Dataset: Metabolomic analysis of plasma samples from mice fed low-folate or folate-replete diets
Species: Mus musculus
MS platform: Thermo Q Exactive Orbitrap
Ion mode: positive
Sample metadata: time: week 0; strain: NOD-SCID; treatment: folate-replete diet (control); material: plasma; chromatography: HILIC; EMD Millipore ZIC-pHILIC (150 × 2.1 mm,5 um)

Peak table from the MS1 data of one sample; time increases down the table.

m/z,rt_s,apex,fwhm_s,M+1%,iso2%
110.071,377,3.7e5,27,-,-
215.139,377,2.6e5,11,-,-
188.059,378,6.6e5,14,-,-
212.084,378,5.8e5,27,-,-
207.124,378,3.8e5,54,-,-
156.077,378,3.3e5,8,-,-
119.035,378,2.7e5,18,-,-
152.082,378,2.3e5,13,-,-
84.396,378,2.2e5,28,-,-
150.107,380,3.1e5,6,-,-
168.066,380,2.7e5,28,-,-
496.340,380,2.3e5,34,-,-
773.586,380,2.2e5,26,-,-
84.283,380,2.1e5,51,-,-
205.106,381,6.0e5,19,-,-
150.065,381,4.5e5,13,-,-
813.682,381,2.9e5,32,-,-
151.055,381,2.5e5,15,-,-
231.124,381,2.1e5,54,-,-
205.087,382,7.2e5,11,-,-
150.010,382,3.2e5,9,-,-
155.075,382,2.7e5,12,-,-
303.112,382,1.6e5,23,-,-
87.510,382,1.5e5,11,-,-
143.073,383,9.7e5,8,-,-
812.613,383,7.6e5,60,-,-
188.002,383,6.6e5,5,-,-
184.073,383,6.5e5,55,-,-
207.104,383,4.1e5,8,-,-
205.019,383,3.0e5,13,-,-
832.583,383,2.4e5,41,-,-
524.371,383,2.4e5,34,-,-
74.023,383,2.3e5,11,-,-
168.138,383,2.2e5,70,-,-
84.396,383,2.1e5,28,-,-
77.038,383,1.6e5,9,-,-
117.057,384,8.2e5,13,-,-
765.225,384,8.2e5,20,50,-
115.054,384,5.7e5,7,-,-
160.076,384,5.4e5,16,-,-
780.550,384,5.1e5,35,-,-
84.285,384,4.6e5,101,-,-
87.026,384,3.8e5,12,-,-
211.980,384,3.0e5,14,-,-
174.124,384,2.6e5,13,-,-
800.613,384,2.3e5,12,-,-
188.041,384,2.3e5,8,-,-
188.054,384,1.9e5,11,-,-
188.090,384,1.6e5,6,-,-
807.571,385,9.7e5,74,-,-
703.573,385,8.8e5,42,37,-
151.058,385,6.7e5,13,-,-
142.065,385,6.3e5,9,-,-
189.067,385,6.1e5,9,-,-
140.044,385,5.6e5,15,-,-
416.184,385,5.6e5,22,-,-
108.060,385,2.9e5,15,-,-
84.044,385,2.4e5,12,-,-
111.059,385,2.2e5,13,-,-
814.626,385,1.8e5,16,-,-
91.054,385,1.7e5,18,-,-
371.101,385,1.6e5,18,-,-
143.082,385,1.2e5,7,-,-
155.045,387,1.0e6,25,-,-
212.106,387,7.0e5,9,-,-
835.603,387,6.7e5,86,-,-
107.065,387,4.9e5,16,-,-
124.059,387,4.6e5,14,-,-
789.614,387,3.8e5,40,34,-
431.169,387,3.6e5,12,-,-
87.399,387,3.0e5,12,-,-
460.149,387,2.9e5,15,-,-
150.107,387,2.6e5,11,-,-
157.071,387,2.6e5,11,-,-
166.053,387,2.0e5,9,-,-
133.073,387,1.6e5,11,-,-
123.092,387,1.3e5,12,-,-
199.169,387,1.1e5,18,-,-
130.065,388,1.1e6,15,-,-
811.603,388,8.1e5,61,-,-
150.052,388,5.4e5,11,-,-
253.006,388,4.2e5,16,-,-
329.005,388,3.6e5,9,-,-
81.045,388,2.4e5,19,-,-
396.168,388,2.0e5,15,-,-
156.124,388,1.4e5,5,-,-
520.340,388,1.2e5,8,-,-
142.069,389,9.1e5,14,-,-
206.095,389,6.5e5,15,-,-
248.170,389,3.6e5,156,-,-
297.144,389,3.4e5,26,-,-
771.239,389,3.2e5,16,57,-
173.154,389,2.0e5,97,-,-
158.081,389,2.0e5,7,-,-
188.098,389,1.6e5,9,-,-
587.308,389,1.5e5,16,-,-
212.128,389,1.2e5,35,-,-
532.269,389,1.1e5,5,-,-
100.050,390,3.2e5,11,-,-
74.024,390,2.2e5,9,-,-
255.005,390,2.1e5,19,-,-
421.199,390,1.7e5,22,-,-
283.140,390,1.7e5,12,-,-
146.081,390,1.7e5,19,-,-
756.551,390,1.6e5,52,-,-
447.346,390,1.0e5,11,-,-
176.128,391,4.2e5,16,-,-
207.104,391,3.9e5,8,-,-
193.134,391,3.0e5,70,-,-
188.084,391,2.4e5,9,-,-
142.086,391,2.1e5,44,-,-
138.011,391,2.0e5,5,-,-
176.114,391,1.4e5,33,-,-
183.102,391,1.1e5,8,-,-
208.191,391,9.9e4,13,-,-
705.580,391,8.3e4,11,-,-
312.111,392,3.2e5,24,-,-
138.097,392,2.7e5,14,-,-
218.175,392,2.3e5,13,-,-
283.074,392,1.6e5,21,-,-
171.138,392,1.6e5,67,-,-
226.180,392,1.2e5,17,-,-
834.917,394,3.7e5,7,-,-
212.109,394,3.4e5,32,-,-
781.554,394,3.1e5,46,-,-
257.149,394,2.8e5,85,-,-
251.139,394,1.4e5,20,-,-
150.077,394,1.3e5,21,-,-
194.022,394,1.3e5,18,-,-
125.000,394,1.1e5,11,-,-
198.113,394,8.3e4,12,-,-
212.085,395,8.0e5,71,-,-
809.586,395,4.6e5,46,-,-
365.207,395,3.7e5,101,-,-
498.137,395,1.7e5,20,-,-
140.082,395,1.5e5,18,-,-
93.057,395,1.2e5,9,-,-
174.113,396,5.0e5,18,-,-
203.139,396,2.9e5,15,-,-
332.134,396,2.8e5,14,-,-
350.102,396,1.2e5,14,-,-
128.028,396,1.2e5,9,-,-
334.093,396,1.0e5,14,-,-
115.075,396,8.2e4,21,-,-
383.217,397,6.7e5,102,-,-
126.055,397,3.4e5,15,-,-
213.113,397,1.3e5,70,-,-
265.035,397,1.2e5,17,-,-
208.154,397,8.1e4,8,-,-
138.059,398,9.1e5,12,-,-
138.062,398,4.0e5,11,-,-
186.113,398,2.1e5,20,-,-
272.150,398,1.5e5,58,-,-
353.207,398,1.3e5,37,-,-
312.120,398,1.3e5,13,-,-
426.187,398,1.2e5,8,-,-
213.160,398,8.4e4,7,-,-
130.061,400,1.1e6,11,-,-
519.116,400,3.6e5,24,33,-
155.107,400,3.3e5,125,-,-
222.097,400,2.9e5,13,-,-
171.076,400,2.2e5,18,-,-
676.207,400,1.5e5,19,-,-
393.177,400,1.3e5,15,-,-
217.107,400,1.3e5,11,-,-
212.897,400,1.3e5,22,-,-
212.073,400,1.2e5,28,-,-
227.043,400,1.0e5,8,-,-
393.290,400,9.6e4,20,-,-
212.106,401,7.1e5,58,-,-
212.104,401,6.4e5,54,-,-
144.066,401,5.3e5,17,-,-
145.986,401,4.1e5,63,-,-
199.064,401,4.0e5,12,-,-
162.076,401,3.8e5,17,-,-
129.066,401,2.7e5,27,-,-
186.160,401,2.3e5,74,-,-
318.191,401,1.8e5,20,-,-
341.148,401,1.7e5,7,-,-
384.221,401,1.5e5,52,-,-
158.081,401,1.2e5,45,-,-
206.140,401,9.0e4,15,-,-
175.108,401,8.6e4,17,-,-
204.087,402,5.0e5,17,-,-
186.076,402,3.0e5,24,-,-
369.351,402,2.5e5,64,-,-
282.049,402,1.3e5,12,-,-
196.072,403,9.9e5,14,-,-
487.178,403,9.5e5,9,22,-
172.061,403,7.0e5,14,-,-
266.075,403,6.6e5,14,-,-
497.134,403,4.9e5,28,-,-
423.183,403,3.9e5,27,-,-
143.082,403,3.5e5,17,-,-
245.161,403,1.2e5,13,-,-
316.176,403,1.2e5,13,-,-
131.053,403,1.0e5,14,-,-
128.082,403,8.7e4,8,-,-
225.123,403,8.6e4,6,-,-
246.134,403,8.3e4,9,-,-
